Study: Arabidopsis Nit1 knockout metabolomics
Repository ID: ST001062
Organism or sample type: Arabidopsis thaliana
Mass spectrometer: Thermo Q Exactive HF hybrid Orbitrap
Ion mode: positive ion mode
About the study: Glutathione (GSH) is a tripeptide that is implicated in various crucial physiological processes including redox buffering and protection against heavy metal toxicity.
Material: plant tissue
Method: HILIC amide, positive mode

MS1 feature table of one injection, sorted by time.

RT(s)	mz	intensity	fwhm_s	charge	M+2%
397	402.1401	1.2e6	3	1	-
397	355.1870	1.2e6	2	1	-
397	441.1033	3.7e6	2	1	-
397	222.0435	1.1e6	3	-	-
397	251.1063	9.9e5	3	-	-
398	161.0632	3.1e6	1	1	6
398	235.1114	2.7e6	3	1	6
399	176.0742	8.0e6	3	1	4
399	88.0758	7.2e6	3	-	-
399	145.1086	6.7e6	3	1	-
399	74.0965	3.5e6	6	-	-
399	256.1394	2.2e6	3	1	-
399	198.0873	1.8e6	3	-	-
399	130.0864	1.6e6	2	-	-
399	132.0843	1.4e6	2	-	-
399	84.0809	1.4e6	2	-	-
399	84.9114	1.3e6	8	-	-
399	225.0761	1.2e6	4	-	-
399	239.1129	1.1e6	2	-	-
399	231.1341	1.0e6	3	-	-
399	352.1607	6.4e6	2	1	-
399	191.0852	5.4e6	2	1	-
399	146.0602	3.9e6	2	1	13
399	240.0716	3.1e6	2	-	-
399	240.1015	3.0e6	6	1	4
399	199.0635	2.9e6	3	-	-
399	305.0871	1.8e6	3	1	-
399	303.1455	1.7e6	3	1	-
399	148.0792	1.7e6	3	-	-
399	362.1089	1.3e6	2	-	-
399	373.1466	1.2e6	3	-	-
399	741.2249	1.1e6	2	-	-
399	190.1076	1.1e6	5	-	-
399	416.1921	1.0e6	3	-	-
399	358.1137	1.0e6	4	-	-
400	130.0500	5.1e6	11	1	4
400	240.1457	4.1e6	3	1	-
400	265.1121	2.9e6	5	1	-
400	91.0291	2.8e6	2	-	-
400	185.0447	2.8e6	2	-	-
400	471.1769	2.6e6	2	1	-
400	91.0309	1.6e6	2	-	-
400	170.1177	1.4e6	4	-	-
400	111.0918	1.3e6	11	-	-
400	313.0856	1.3e6	2	-	-
400	160.0606	1.2e6	3	-	-
400	210.0611	1.2e6	3	-	-
400	380.1920	1.1e6	2	-	-
400	454.2288	1.1e6	2	-	-
400	332.1343	7.0e6	2	1	-
400	369.0795	4.5e6	2	1	-
400	431.0017	3.4e6	2	1	46
400	191.1433	2.1e6	3	-	-
400	397.1609	1.7e6	2	-	-
400	560.2345	1.5e6	2	1	-
400	352.1030	1.5e6	3	-	-
400	260.1905	1.5e6	3	-	-
400	335.0610	1.4e6	3	-	-
400	378.1400	1.3e6	2	-	-
400	588.2661	1.6e6	2	1	-
400	84.0445	1.6e6	15	-	-
400	100.1122	1.2e6	3	-	-
400	87.0918	1.0e6	11	-	-
401	424.2116	5.3e6	2	1	-
401	212.1284	5.0e6	2	-	-
401	230.1525	2.4e6	3	-	-
401	183.1494	1.6e6	2	-	-
401	95.0605	4.3e6	2	-	-
401	355.1868	3.1e6	2	1	-
401	386.1451	1.3e6	5	-	-
401	567.2669	1.2e6	2	-	-
401	328.1971	1.1e6	3	-	-
402	146.1653	6.6e6	2	-	-
402	384.1770	6.1e6	2	-	-
402	234.0199	6.0e6	3	1	10
402	74.0965	3.5e6	2	1	-
402	338.1384	3.5e6	2	-	-
402	267.1110	1.9e6	2	-	-
402	292.1328	1.9e6	3	-	-
402	321.0950	1.5e6	2	-	-
402	254.1173	1.1e6	4	-	-
402	209.0846	1.0e6	4	-	-
402	160.0758	1.0e6	2	-	-
402	88.0758	6.8e6	8	-	-
402	377.0750	3.9e6	2	-	-
402	328.1871	1.4e6	3	-	-
402	81.0448	1.1e6	3	-	-
403	100.0758	6.4e6	11	-	-
403	386.1814	2.9e6	3	1	-
403	112.8958	2.8e6	2	-	-
403	144.0788	2.4e6	3	1	-
403	114.0915	2.1e6	1	-	-
403	343.0431	2.3e6	2	-	-
403	129.1387	1.9e6	3	1	-
404	210.0798	1.6e6	3	-	-
404	124.9228	1.5e6	1	-	-
404	188.0708	5.1e6	3	1	-
404	169.0739	4.8e6	3	1	9
404	158.0272	4.5e6	8	-	-
404	74.0965	3.0e6	6	-	-
